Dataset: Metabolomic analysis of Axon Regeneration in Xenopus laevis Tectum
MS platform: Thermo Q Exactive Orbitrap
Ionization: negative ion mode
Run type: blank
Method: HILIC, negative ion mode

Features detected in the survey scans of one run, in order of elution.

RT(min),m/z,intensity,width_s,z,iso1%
2.47,132.8713,6.4e3,17,-,-
2.47,118.0135,6.4e3,18,-,-
2.47,145.9409,6.1e3,20,-,-
2.47,308.9645,5.8e3,18,-,-
2.47,172.0265,5.7e3,10,-,-
2.47,174.8642,5.5e3,21,-,-
2.47,197.8894,5.3e3,18,-,-
2.47,178.9037,4.7e3,21,-,-
2.47,154.9228,4.7e3,29,-,-
2.47,161.8751,4.2e3,21,-,-
2.47,306.7726,4.2e3,21,-,-
2.47,132.8260,4.1e3,16,-,-
2.47,124.9541,3.9e3,11,-,-
2.47,269.7464,3.8e3,14,-,-
2.47,172.0729,3.4e3,24,-,-
2.47,253.7728,3.4e3,14,-,-
2.47,265.7503,3.3e3,9,-,-
2.47,267.9532,3.1e3,12,-,-
2.47,132.8615,3.0e3,21,-,-
2.47,110.9328,3.0e3,18,-,-
2.47,182.8100,3.0e3,21,-,-
2.47,145.9489,2.8e3,23,-,-
2.47,250.8843,2.7e3,29,-,-
2.47,179.8397,2.7e3,32,-,-
2.47,217.8654,2.5e3,23,-,-
2.47,75.0075,2.4e3,22,-,-
2.47,149.0099,1.7e3,18,-,-
2.47,87.7193,1.7e3,21,-,-
2.49,81.9770,2.3e3,39,-,-
2.49,141.8938,1.7e3,16,-,-
2.49,170.0714,1.7e3,16,-,-
2.53,295.9858,1.1e3,16,-,-
2.58,180.8781,1.5e4,30,-,-
2.58,112.9822,1.3e4,24,-,-
2.58,172.0275,8.8e3,7,-,-
2.58,115.0026,4.8e3,9,-,-
2.58,121.9121,4.6e3,56,-,-
2.58,165.9024,3.8e3,47,-,-
2.58,113.0016,2.9e3,13,-,-
2.58,137.0235,2.4e3,27,-,-
2.58,91.8757,2.3e3,16,-,-
2.58,195.9915,2.3e3,18,-,-
2.58,411.6534,2.2e3,10,-,-
2.58,129.0183,2.0e3,16,-,-
2.58,293.1797,1.9e3,24,-,-
2.58,116.0243,1.9e3,14,-,-
2.58,266.1516,1.2e3,14,-,-
2.62,172.0998,3.6e3,11,-,-
2.62,419.2207,3.3e3,43,-,-
2.62,345.9829,2.4e3,18,-,-
2.62,223.0022,2.0e3,16,-,-
2.62,160.9945,1.8e3,18,-,-
2.62,439.2472,1.5e3,10,-,-
2.62,346.8720,9.5e2,15,-,-
2.68,91.0032,1.7e4,5,-,-
2.68,218.0988,3.5e3,16,-,-
2.68,405.2050,3.2e3,39,-,-
2.68,218.0983,2.3e3,14,-,-
2.68,308.9982,1.7e3,12,-,-
2.68,280.9832,1.6e3,81,-,-
2.70,197.9226,2.0e3,60,-,-
2.74,134.8605,9.6e3,11,-,-
2.74,195.8156,7.7e3,18,-,-
2.74,195.8152,7.3e3,22,-,-
2.74,195.8051,6.2e3,16,-,-
2.74,146.8910,5.1e3,58,-,-
2.74,433.2363,5.0e3,49,-,-
2.74,432.0969,4.6e3,17,-,-
2.74,172.0769,4.3e3,29,-,-
2.74,123.9103,2.0e3,23,-,-
2.74,379.1088,1.9e3,27,-,-
2.79,172.8673,2.3e4,14,-,-
2.79,250.1118,2.3e4,45,-,-
2.79,118.0036,2.1e4,43,-,-
2.79,512.3287,2.0e4,18,-,-
2.79,248.9607,2.0e4,11,-,-
2.79,220.8141,1.9e4,32,-,-
2.79,298.9433,1.8e4,60,-,-
2.79,138.0047,1.8e4,27,-,-
2.79,300.0972,1.8e4,30,1,13
2.79,182.8962,1.7e4,14,-,-
2.79,129.9749,1.4e4,11,-,-
2.79,231.9317,1.2e4,13,-,-
2.79,231.0710,1.1e4,21,-,-
2.79,321.1031,1.0e4,17,-,-
2.79,311.1690,1.0e4,89,1,23
2.79,136.9089,9.7e3,13,-,-
2.79,316.9483,9.5e3,11,-,-
2.79,179.9023,8.6e3,13,-,-
2.79,141.8673,8.5e3,11,-,-
2.79,224.0773,7.4e3,32,-,-
2.79,222.8113,7.4e3,20,-,-
2.79,219.0906,7.1e3,43,-,-
2.79,498.2805,7.1e3,31,1,37
2.79,252.1089,7.1e3,60,-,-
2.79,258.9162,7.0e3,14,-,-
2.79,196.9466,6.9e3,12,-,-
2.79,353.2126,6.9e3,31,-,-
2.79,264.9348,6.8e3,11,-,-
2.79,188.9327,6.7e3,14,-,-
2.79,192.9285,6.5e3,14,-,-
2.79,159.8781,6.4e3,13,-,-
2.79,264.1357,6.4e3,45,-,-
2.79,287.1517,5.6e3,45,-,-
2.79,332.9227,5.5e3,13,-,-
2.79,232.7641,5.5e3,13,-,-
2.79,273.8276,5.5e3,14,-,-
2.79,248.8873,5.3e3,14,-,-
2.79,128.8772,5.0e3,13,-,-
2.79,131.0353,5.0e3,27,-,-
2.79,423.2078,5.0e3,18,-,-
2.79,118.9298,4.9e3,15,-,-
2.79,169.8735,4.9e3,13,-,-
2.79,238.8583,4.6e3,13,-,-
2.79,166.0039,4.5e3,33,-,-
2.79,108.9346,4.5e3,14,-,-
2.79,436.0720,4.5e3,17,-,-
2.79,179.8413,4.3e3,27,-,-
2.79,326.8305,4.2e3,13,-,-
2.79,163.8464,4.0e3,14,-,-
2.79,145.9410,3.9e3,13,-,-
2.79,132.8516,3.9e3,15,-,-
2.79,163.9074,3.9e3,29,-,-
2.79,100.9027,3.8e3,32,-,-
2.79,161.8492,3.7e3,13,-,-
2.79,138.0188,3.7e3,15,-,-
2.79,158.0716,3.6e3,75,-,-
2.79,309.0669,3.5e3,17,-,-
2.79,156.8727,3.4e3,17,-,-
2.79,387.2309,3.3e3,41,-,-
2.79,299.1001,3.2e3,67,-,-
2.79,226.8238,3.1e3,22,-,-
2.79,183.9197,3.0e3,20,-,-
2.79,238.9318,2.9e3,22,-,-
2.79,181.8370,2.9e3,33,-,-
2.79,359.1996,2.9e3,42,-,-
2.79,124.9541,2.9e3,29,-,-
2.79,194.9239,2.9e3,55,-,-
2.79,211.0585,2.8e3,24,-,-
2.79,279.0562,2.5e3,14,-,-
2.79,409.1919,2.5e3,25,-,-
2.79,211.8306,2.5e3,24,-,-
2.79,200.8714,2.5e3,62,-,-
2.79,132.0194,2.4e3,31,-,-
2.79,311.9558,2.3e3,26,-,-
2.79,472.0387,2.3e3,27,-,-
2.79,316.8015,2.2e3,11,-,-
2.79,114.0164,2.1e3,21,-,-
2.79,187.1004,1.9e3,27,-,-
2.79,636.3696,1.8e3,27,-,-
2.79,158.9869,1.7e3,34,-,-
2.84,244.8069,2.3e4,17,-,-
2.84,134.8672,2.1e4,15,-,-
2.84,594.3228,2.0e4,45,1,30
2.84,218.8169,1.8e4,41,-,-
2.84,246.8052,1.8e4,19,-,-
2.84,312.7316,1.7e4,10,-,-
2.84,144.8940,1.5e4,41,-,-
2.84,325.1847,1.4e4,60,-,-
2.84,112.9867,1.4e4,17,-,-
2.84,314.7293,1.4e4,14,1,28
2.84,102.9557,1.3e4,16,-,-
2.84,259.0013,1.1e4,60,-,-
2.84,310.7338,1.1e4,13,-,-
2.84,195.8057,1.1e4,32,-,-
2.84,98.9057,9.9e3,48,-,-
2.84,144.8928,9.7e3,47,-,-
2.84,229.7909,8.5e3,17,-,-
2.84,267.7483,7.3e3,13,-,-
2.84,118.0135,7.1e3,30,-,-
2.84,190.0037,6.8e3,45,-,-
2.84,248.8024,6.5e3,19,-,-
2.84,438.2439,6.2e3,25,-,-
2.84,146.9075,6.0e3,18,-,-
2.84,104.9528,5.6e3,14,-,-
2.84,336.8593,5.5e3,13,-,-
2.84,210.8837,5.4e3,17,-,-
2.84,234.7615,5.3e3,13,-,-
2.84,306.9669,4.9e3,34,-,-
2.84,160.8383,4.7e3,45,-,-
2.84,512.2958,4.6e3,39,-,-
2.84,139.8961,4.5e3,46,-,-
2.84,130.9916,4.4e3,118,-,-
2.84,231.8292,4.1e3,32,-,-
2.84,230.7663,3.9e3,16,-,-
2.84,269.7462,3.9e3,15,-,-
2.84,265.7503,3.9e3,15,-,-
2.84,245.9475,3.8e3,13,-,-
2.84,297.1533,3.6e3,89,-,-
2.84,459.2912,2.9e3,47,-,-
2.84,350.0080,2.8e3,19,-,-
2.84,353.0764,2.5e3,36,-,-
2.84,155.8702,2.3e3,22,-,-
2.84,110.9327,2.3e3,18,-,-
2.84,194.8552,2.2e3,75,-,-
2.84,348.0105,2.1e3,22,-,-
2.84,98.9479,2.1e3,12,-,-
2.84,141.8937,2.0e3,36,-,-
2.88,177.8649,1.5e4,60,-,-
2.88,262.9763,1.4e4,119,-,-
